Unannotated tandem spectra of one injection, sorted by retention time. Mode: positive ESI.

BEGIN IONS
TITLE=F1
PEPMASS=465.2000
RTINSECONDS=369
465.1937 100
447.1834 11
448.1846 3
424.1723 2
449.1922 2
448.1682 1
427.1259 1
198.1149 1
315.0543 1
449.1790 1
232.1242 1
447.1538 1
292.1710 1
449.2986 1
END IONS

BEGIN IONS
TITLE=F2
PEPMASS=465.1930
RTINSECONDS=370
447.1816 100
448.1866 30
465.1911 29
430.1780 22
418.1428 16
415.1542 14
449.1796 11
403.1542 10
431.1844 8
401.1543 7
371.1301 6
375.1195 6
221.0635 6
389.1398 6
351.1042 6
416.1671 5
358.1202 5
343.0966 5
END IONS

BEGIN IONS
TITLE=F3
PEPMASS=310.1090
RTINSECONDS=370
194.0258 100
166.0310 44
195.0310 24
179.0028 17
250.0888 12
148.0205 12
151.0076 9
167.0346 6
181.0182 6
196.0228 6
216.1003 5
102.0328 5
111.0201 5
177.0228 5
139.0197 4
180.0052 4
164.0158 4
208.0414 4
END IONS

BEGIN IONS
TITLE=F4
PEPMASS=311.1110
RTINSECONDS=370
195.0294 100
194.0268 99
166.0316 86
179.0031 82
180.0073 73
151.0077 66
181.0175 52
196.0233 41
149.0260 39
152.0098 38
148.0201 34
177.0251 25
136.0205 23
167.0331 21
178.0276 18
180.9964 18
152.0171 17
182.0214 17
END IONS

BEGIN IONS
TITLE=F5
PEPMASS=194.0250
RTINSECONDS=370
194.0270 100
166.0316 11
179.0029 5
112.9786 3
177.0543 2
148.0158 2
155.9763 2
167.0395 2
177.1274 2
113.9614 2
156.9659 1
138.0368 1
112.9744 1
111.9834 1
168.0268 1
151.0049 1
179.0328 1
117.9789 1
END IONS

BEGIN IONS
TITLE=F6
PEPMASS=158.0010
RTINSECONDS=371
106.9916 100
158.0031 25
125.0014 17
105.0674 10
130.0082 7
131.0860 7
133.0636 7
120.0237 6
117.9598 5
116.9739 4
137.9906 4
145.0639 4
138.0343 3
137.9187 3
END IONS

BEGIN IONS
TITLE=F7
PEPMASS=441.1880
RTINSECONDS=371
441.1913 100
339.1783 14
247.0965 5
121.0645 4
249.1092 4
193.0486 4
107.0493 4
371.1477 3
177.0915 3
427.2054 2
106.9898 2
427.2206 2
353.1384 2
249.1171 2
224.1044 2
149.1352 2
201.1651 2
426.1999 2
END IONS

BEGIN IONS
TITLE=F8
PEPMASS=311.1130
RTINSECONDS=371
194.0262 100
195.0287 78
166.0314 37
167.0386 26
167.0309 21
151.0079 18
180.0054 16
149.0206 16
223.0766 16
105.0679 14
179.0078 14
152.0102 13
232.9913 13
107.0503 13
196.0178 13
181.0202 12
179.0854 12
168.0282 12
END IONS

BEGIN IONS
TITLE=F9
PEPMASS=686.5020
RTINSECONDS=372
102.0331 100
668.4938 48
430.3506 24
474.3800 23
669.4943 21
111.0390 19
492.3856 18
686.5065 13
404.3391 12
448.3579 9
264.1812 9
125.0532 9
320.2076 8
449.3663 8
254.2429 7
431.3581 7
114.0170 6
123.0443 6
END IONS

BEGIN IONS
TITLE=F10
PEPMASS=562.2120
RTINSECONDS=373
562.2069 100
102.0325 11
110.0193 8
111.0198 7
502.1827 4
112.0152 3
120.0230 3
121.0651 3
125.9850 3
118.0633 2
115.0556 2
END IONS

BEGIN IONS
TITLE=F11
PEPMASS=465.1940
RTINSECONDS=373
447.1797 100
448.1848 41
465.1889 33
430.1770 24
418.1411 14
403.1518 14
449.1824 14
415.1552 13
230.0651 12
319.0607 8
389.1389 7
431.1756 6
277.0623 6
419.1409 5
121.0624 5
416.1565 4
269.0734 4
185.0276 4
END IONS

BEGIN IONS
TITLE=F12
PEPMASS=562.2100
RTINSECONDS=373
294.0779 100
276.0668 56
295.0800 18
484.1761 15
446.1235 11
312.0886 10
502.1827 10
277.0706 8
296.0726 7
235.0950 7
268.0983 7
442.1255 6
207.0997 6
503.1877 6
121.0628 6
485.1724 5
466.1646 5
197.0399 5
END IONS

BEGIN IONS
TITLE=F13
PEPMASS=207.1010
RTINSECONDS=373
207.1002 100
177.0906 24
175.0743 19
125.9861 18
143.9952 6
179.1053 5
147.0791 5
128.9486 4
176.0766 4
153.0532 4
178.0912 2
123.0423 2
193.0855 1
167.9722 1
126.9858 1
167.0069 1
165.9887 1
160.0511 1
END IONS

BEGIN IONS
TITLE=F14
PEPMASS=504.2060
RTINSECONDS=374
504.2040 100
444.1824 40
486.1920 17
426.1718 15
445.1853 9
487.1962 7
427.1720 6
388.1202 6
102.0326 5
370.1100 5
111.0204 5
269.0800 5
446.1825 4
110.0193 3
412.1551 2
430.1281 2
462.1947 2
177.0532 2
END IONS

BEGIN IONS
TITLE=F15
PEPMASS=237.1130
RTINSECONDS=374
237.1096 100
187.0749 12
219.1009 10
177.0896 9
209.1149 5
147.0434 5
181.0499 3
193.0852 2
137.0573 2
109.1001 1
156.9772 1
155.9682 1
161.0589 1
163.0708 1
133.0850 1
195.0883 1
188.0776 1
208.1049 1
END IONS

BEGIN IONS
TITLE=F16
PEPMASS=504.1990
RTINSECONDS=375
426.1690 100
370.1074 94
444.1797 38
427.1724 34
371.1104 27
388.1172 18
445.1843 14
428.1711 12
314.0452 12
342.1115 9
486.1880 9
372.1067 7
269.0779 6
389.1199 6
446.1809 5
102.0321 5
430.1277 4
316.0613 4
END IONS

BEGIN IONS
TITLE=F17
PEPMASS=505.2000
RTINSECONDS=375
444.1841 100
426.1758 85
326.1542 55
327.1588 42
325.1436 41
445.1742 37
370.1122 37
486.1954 30
491.2547 26
445.2021 26
427.1570 25
231.1074 21
487.2900 20
484.0887 19
END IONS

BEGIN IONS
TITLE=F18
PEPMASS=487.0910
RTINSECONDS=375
361.0303 100
328.0487 54
345.0349 35
135.0427 26
393.1000 25
121.0642 23
269.0810 21
107.0492 21
362.0315 20
346.0435 19
244.0397 19
121.0285 18
327.0405 18
231.1043 17
407.0799 16
393.1143 16
244.0480 16
363.0256 15
END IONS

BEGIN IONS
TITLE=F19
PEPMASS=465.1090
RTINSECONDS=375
230.0709 100
146.0615 52
231.0741 20
229.0627 17
192.0495 14
277.0667 11
201.0678 9
215.0478 9
218.0301 5
147.0629 5
430.1837 4
190.0336 4
153.0359 3
243.0801 3
149.0066 3
247.0574 3
233.0412 3
178.0498 2
END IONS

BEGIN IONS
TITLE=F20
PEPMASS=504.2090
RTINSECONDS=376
370.1122 100
314.0499 94
371.1160 30
342.1174 29
286.0549 25
315.0537 22
426.1749 22
316.0650 15
102.0350 8
343.1198 8
372.1090 7
327.0952 7
287.0588 7
111.0191 7
356.0963 7
328.0652 6
372.1266 6
388.1243 6
END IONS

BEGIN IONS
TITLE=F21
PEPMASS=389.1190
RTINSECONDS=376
389.1173 100
277.0644 54
230.0686 35
371.2430 23
353.2322 22
229.0606 15
203.1268 11
278.0668 10
185.1167 8
354.2363 6
167.1059 5
279.0620 5
231.0706 5
349.2367 5
146.0601 5
372.2455 4
247.0550 4
187.1342 4
END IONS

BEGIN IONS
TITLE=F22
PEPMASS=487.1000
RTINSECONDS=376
487.0952 100
361.0301 7
328.0455 5
135.0406 3
345.0350 3
362.0325 2
403.1167 2
393.1057 2
281.0507 2
207.0995 2
413.0984 1
244.0372 1
269.0797 1
327.0412 1
121.0266 1
299.0436 1
427.2055 1
165.0524 1
END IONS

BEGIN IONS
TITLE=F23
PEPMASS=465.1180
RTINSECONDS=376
230.0683 100
146.0596 46
231.0728 19
229.0601 14
192.0481 13
277.0644 10
215.0453 9
201.0656 7
147.0653 5
261.0309 4
218.0283 4
158.0597 4
190.0341 4
200.0567 4
243.0749 3
247.0553 3
153.0309 3
232.0747 3
END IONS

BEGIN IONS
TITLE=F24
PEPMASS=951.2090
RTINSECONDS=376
487.0975 100
488.1003 29
489.0950 18
490.0999 3
328.0435 3
361.0301 3
393.1059 2
END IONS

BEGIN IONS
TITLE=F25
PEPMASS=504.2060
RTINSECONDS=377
504.2025 100
102.0329 3
444.1821 3
111.0179 2
110.0186 2
112.0170 2
121.0652 1
111.0408 1
111.0348 1
426.1660 1
125.9850 1
END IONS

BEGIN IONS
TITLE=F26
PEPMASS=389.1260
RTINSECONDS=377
230.0663 100
277.0602 24
229.0578 21
231.0675 21
146.0579 14
107.0843 8
349.2317 7
247.0500 6
243.0726 6
192.0437 5
218.0238 5
167.1060 5
275.0459 5
127.1099 4
125.0956 4
264.0515 4
121.0631 4
278.0626 4
END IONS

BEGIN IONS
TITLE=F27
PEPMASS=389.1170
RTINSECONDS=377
230.0628 100
215.0406 33
146.0576 24
109.0991 19
231.0650 18
229.0565 15
201.0561 12
190.0262 10
121.0618 8
146.0503 8
158.0560 7
243.0616 6
125.0927 6
107.0819 6
187.0433 6
118.0637 5
192.0417 5
131.0826 5
END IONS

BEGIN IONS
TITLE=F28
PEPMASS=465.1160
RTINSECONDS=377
389.1106 100
390.1124 23
449.1542 21
277.0594 15
391.1100 11
230.0627 8
450.1569 7
417.1053 5
313.0815 4
229.0531 3
369.1030 3
325.1425 3
146.0586 2
424.1732 2
END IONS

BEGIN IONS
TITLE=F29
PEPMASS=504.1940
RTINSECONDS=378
504.2002 100
444.1791 52
102.0327 25
110.0191 21
111.0186 20
426.1679 19
445.1854 17
486.1893 12
112.0156 8
125.9842 8
446.1791 8
412.1552 7
427.1743 6
121.0628 6
120.0203 5
388.1185 4
487.1959 4
151.0591 4
END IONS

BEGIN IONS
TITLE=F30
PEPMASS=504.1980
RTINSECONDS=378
426.1749 100
370.1095 77
427.1772 35
444.1844 25
371.1167 23
445.1827 15
136.0595 10
314.0475 9
269.0780 8
388.1228 7
389.1238 7
462.1945 7
117.0709 6
121.0657 6
372.1207 6
372.0993 5
109.1014 5
428.1860 5
END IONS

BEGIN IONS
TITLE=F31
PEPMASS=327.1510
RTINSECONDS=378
107.0480 100
162.0274 96
121.0633 53
160.0493 41
165.0655 37
129.0673 36
177.0533 29
149.0579 29
103.0510 22
105.0709 20
119.0854 19
147.0777 18
177.0455 18
119.0485 17
145.0643 16
117.0674 15
131.0446 15
239.0693 14
END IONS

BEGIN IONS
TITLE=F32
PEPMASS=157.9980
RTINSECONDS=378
106.9907 100
124.9992 19
133.0626 15
158.0009 10
125.0059 8
117.9336 6
116.9755 6
130.0064 6
107.0471 4
116.9641 4
128.9498 3
115.0544 3
114.9703 3
131.0877 2
133.0987 2
142.0718 2
135.9406 2
142.0769 2
END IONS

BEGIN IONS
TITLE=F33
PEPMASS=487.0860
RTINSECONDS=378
322.1855 100
427.2123 71
125.0025 33
472.2053 31
106.9930 31
315.0472 23
207.1028 19
121.0635 19
398.1361 19
472.1632 18
219.0648 17
345.0367 16
430.1813 16
428.2194 16
107.0484 15
327.1579 15
392.1491 15
472.2882 15
END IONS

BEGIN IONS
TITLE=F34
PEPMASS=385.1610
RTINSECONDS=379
254.0532 100
269.0771 55
102.0328 32
110.0184 23
255.0564 22
270.0798 20
111.0188 17
107.0477 16
121.0257 15
213.0872 13
112.0181 11
121.0626 10
177.0524 9
111.0361 8
223.0729 7
226.0587 7
120.0225 7
171.0769 7
END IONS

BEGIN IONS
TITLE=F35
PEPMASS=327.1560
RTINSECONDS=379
162.0306 100
121.0640 98
107.0480 87
129.0683 35
175.0744 33
165.0697 31
147.0818 24
177.0553 24
131.0485 23
160.0490 22
153.0664 20
211.0780 20
128.0616 19
119.0847 17
117.0682 15
315.0466 14
147.0436 13
193.0611 12
END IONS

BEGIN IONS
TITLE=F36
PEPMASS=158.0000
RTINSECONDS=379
106.9908 100
158.0010 25
124.9978 9
133.0619 9
116.9740 8
107.9479 6
125.0043 6
107.9944 6
135.9432 4
105.0688 4
130.0045 4
107.0503 4
143.0830 4
130.0632 3
143.9414 3
134.0682 3
133.0244 3
120.0244 3
END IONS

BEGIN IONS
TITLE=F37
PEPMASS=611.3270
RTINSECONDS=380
611.3287 100
102.0320 98
593.3170 28
111.0377 11
445.2132 9
594.3236 9
491.2044 9
123.0424 7
123.0494 6
460.1765 6
139.0137 5
114.0143 5
137.0628 5
446.2095 4
309.1141 4
419.1569 4
477.1924 4
540.2753 4
END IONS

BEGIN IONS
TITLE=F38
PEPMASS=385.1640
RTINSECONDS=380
254.0558 100
226.0611 55
107.0484 31
170.0714 23
121.0276 23
198.0666 22
111.0201 19
255.0602 18
102.0321 15
121.0631 15
128.0615 14
110.0182 14
165.0683 12
181.0641 12
157.0632 12
241.0496 12
169.0637 11
185.0592 10
END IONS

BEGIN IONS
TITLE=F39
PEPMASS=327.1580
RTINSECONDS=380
327.1545 100
295.1295 26
207.0986 14
296.1323 4
177.0496 4
107.0474 4
271.0930 3
208.1029 3
311.1957 3
121.0257 3
121.0637 3
252.9931 2
250.9988 2
309.1116 2
239.0645 2
174.9920 2
177.0566 1
234.1188 1
END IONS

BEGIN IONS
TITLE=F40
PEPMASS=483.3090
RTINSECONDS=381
483.3065 100
329.2083 48
465.2967 42
437.2998 26
419.2914 26
466.2993 14
330.2106 13
447.2854 11
327.1930 10
420.2927 9
438.3065 8
401.2825 8
313.2153 6
391.2971 5
421.3114 5
421.2953 4
328.1972 4
402.2810 4
END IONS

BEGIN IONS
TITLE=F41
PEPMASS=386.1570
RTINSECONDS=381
254.0551 100
255.0582 97
270.0817 56
107.0482 51
269.0779 47
121.0266 34
121.0642 21
177.0527 20
213.0909 17
145.0630 16
117.0687 13
199.0735 13
147.0800 13
108.0511 13
171.0783 12
223.0734 12
241.0508 12
266.1239 11
END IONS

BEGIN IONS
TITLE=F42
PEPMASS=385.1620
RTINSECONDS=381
385.1648 100
325.1441 65
231.1022 29
326.1481 16
269.0811 15
293.1176 7
177.0544 7
217.0862 7
107.0486 6
232.1056 6
102.0334 6
121.0652 5
219.1017 4
283.0976 4
270.0844 3
111.0207 3
135.0801 3
205.0855 3
END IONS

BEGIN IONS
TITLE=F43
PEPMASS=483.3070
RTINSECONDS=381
483.3133 100
465.3028 39
329.2133 39
419.2966 32
437.3077 23
466.3058 14
447.2916 12
327.1976 11
330.2173 10
438.3139 9
401.2879 7
420.2990 6
373.2902 5
313.2177 5
448.2969 4
328.2004 3
421.3135 3
267.2134 3
END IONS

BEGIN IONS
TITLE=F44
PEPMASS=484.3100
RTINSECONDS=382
330.2169 100
329.2125 90
311.2054 66
420.3010 62
109.1023 51
312.2095 49
197.1342 46
427.2184 43
438.3120 40
396.1300 38
266.2014 33
264.1859 32
371.1541 32
169.1037 31
484.3102 31
448.2935 31
313.2182 30
131.0840 30
END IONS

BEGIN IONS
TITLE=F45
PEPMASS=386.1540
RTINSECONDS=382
254.0579 100
255.0618 93
107.0498 47
226.0630 47
227.0673 36
121.0647 30
185.0614 24
241.0510 23
169.0638 22
198.0690 21
182.0708 18
108.0528 18
183.0823 17
177.0579 17
165.0710 17
157.0635 16
195.0791 15
122.0679 14
END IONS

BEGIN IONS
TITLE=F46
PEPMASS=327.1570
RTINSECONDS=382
207.1049 100
295.1363 77
311.2050 46
174.9954 35
251.0015 32
177.0573 23
296.1455 19
175.0770 15
121.0666 15
121.0325 14
176.9900 14
271.1028 12
287.0981 9
286.0839 9
124.0766 8
253.0077 8
313.0698 7
208.1076 7
END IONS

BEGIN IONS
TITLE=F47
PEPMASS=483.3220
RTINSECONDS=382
465.3041 100
329.2126 95
419.2975 62
437.3080 55
466.3073 33
102.0349 33
447.2928 29
330.2166 26
111.0208 25
327.1987 24
438.3128 19
420.2990 17
110.0200 15
401.2851 15
224.0385 13
313.2161 12
429.2819 12
421.3082 9
END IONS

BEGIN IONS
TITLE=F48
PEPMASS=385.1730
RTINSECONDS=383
254.0589 100
269.0828 55
121.0295 27
255.0628 23
107.0497 22
177.0558 19
213.0928 15
239.0744 11
199.0753 10
226.0630 10
270.0874 9
121.0648 9
147.0789 8
241.0868 8
195.0810 8
223.0786 7
265.1240 7
241.0508 7
END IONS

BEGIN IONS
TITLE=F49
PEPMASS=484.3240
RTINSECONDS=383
224.0400 100
109.1034 72
211.1501 72
159.1163 68
354.1351 61
145.1026 59
263.1801 54
157.1025 52
196.1239 49
119.0870 47
197.1311 47
131.0850 43
206.0276 43
371.1453 41
121.1015 39
329.2134 38
121.0637 38
147.1177 37
END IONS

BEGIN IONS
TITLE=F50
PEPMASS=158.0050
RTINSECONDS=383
106.9922 100
125.0030 25
133.0657 12
158.0082 11
105.0689 9
129.0667 8
116.9758 8
130.0073 6
106.0727 5
107.9977 5
132.0843 5
135.9435 5
143.0746 5
142.0774 4
115.9622 4
137.0376 4
129.0721 4
128.9520 3
END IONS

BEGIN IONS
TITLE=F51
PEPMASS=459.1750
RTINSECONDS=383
381.1363 100
191.0715 43
399.1483 30
193.0507 20
207.0303 19
325.0774 17
382.1385 16
353.1059 14
353.1382 13
400.1552 13
363.1264 13
205.0891 13
350.1141 13
337.1460 12
207.1030 12
121.0662 12
311.0946 12
231.1003 11
END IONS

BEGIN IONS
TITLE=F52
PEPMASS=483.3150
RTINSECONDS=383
224.0390 100
111.0218 67
329.2122 58
102.0335 50
110.0204 39
483.3135 28
225.0426 27
427.2124 26
327.1978 25
311.2025 25
262.0907 24
419.2940 24
112.0180 23
133.1013 19
297.0779 19
371.1530 18
206.0268 16
147.1181 16
END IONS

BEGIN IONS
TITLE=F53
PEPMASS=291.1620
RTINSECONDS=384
111.0445 100
139.0397 76
123.0453 21
121.1022 19
107.0497 11
131.0877 9
128.0631 8
141.0729 8
105.0729 8
129.0686 8
145.0994 7
107.0867 7
160.0513 7
153.0604 7
109.1013 6
187.0805 6
109.0268 6
157.0699 6
END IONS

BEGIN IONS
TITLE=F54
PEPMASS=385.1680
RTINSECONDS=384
385.1662 100
325.1462 45
231.1032 22
326.1487 15
371.1517 8
217.0856 8
269.0819 8
177.0532 7
369.1325 5
232.1061 4
293.1177 4
364.0395 4
313.1628 3
327.1514 3
111.0444 3
107.0500 3
135.0829 3
353.1488 3
END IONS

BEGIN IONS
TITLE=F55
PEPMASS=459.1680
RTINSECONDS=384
381.1355 100
399.1425 57
382.1376 34
325.0697 32
207.0289 29
399.2283 29
207.1022 26
339.1226 25
353.0980 25
353.1381 24
313.0716 22
191.0670 20
337.1456 16
350.1136 16
371.1496 16
191.0736 15
193.0483 15
311.0930 14
END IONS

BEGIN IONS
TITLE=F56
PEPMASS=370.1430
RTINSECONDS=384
236.0824 100
185.0705 69
254.0591 36
167.0612 32
306.1284 28
278.1316 26
107.0495 25
256.0706 23
307.1241 22
237.0863 18
211.0771 18
177.0547 17
260.1208 17
181.0686 17
121.0253 16
229.0529 14
213.0914 13
255.0604 13
END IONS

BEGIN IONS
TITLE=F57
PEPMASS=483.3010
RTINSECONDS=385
224.0388 100
353.1376 64
123.1165 59
297.0750 55
280.0988 30
427.2107 30
419.2974 23
465.2975 20
262.0856 18
448.2144 15
449.2172 14
329.2152 11
437.3054 11
430.2088 10
319.6606 10
330.2185 10
151.1088 10
121.0625 9
END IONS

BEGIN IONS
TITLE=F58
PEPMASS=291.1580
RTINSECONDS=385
291.1567 100
123.1155 16
243.1357 12
272.1502 9
273.1453 9
253.0711 5
261.1457 5
151.1089 4
118.0628 3
102.0317 3
133.0980 3
111.0178 3
274.1484 2
211.0273 2
110.0190 2
255.1356 2
124.1169 2
169.1199 2
END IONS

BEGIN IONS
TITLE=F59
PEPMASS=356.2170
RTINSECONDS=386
207.0677 100
225.0785 70
123.1156 30
107.0509 23
183.0304 20
121.0645 16
243.0889 13
179.0726 12
197.0868 10
226.0830 10
201.0440 10
222.0372 7
187.0249 7
169.0172 7
121.0282 7
219.8941 7
107.0819 7
181.0933 7
END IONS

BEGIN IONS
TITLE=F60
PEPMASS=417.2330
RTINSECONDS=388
417.2377 100
193.1327 45
399.2267 11
401.0678 7
225.0215 7
165.1348 6
151.1106 5
400.2276 5
194.0573 5
343.2020 5
109.1009 4
218.1311 4
194.1359 3
383.0581 3
230.1181 3
373.1554 3
191.0683 3
193.0487 3
END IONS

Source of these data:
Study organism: Fungus from Brazilian amazon
Instrument: Xevo G2-S QTof
Setting: Brazilian Amazon
Method: Xevo G2-S QTof
Title: Metabolomic of Fungus from Brazilian amazon
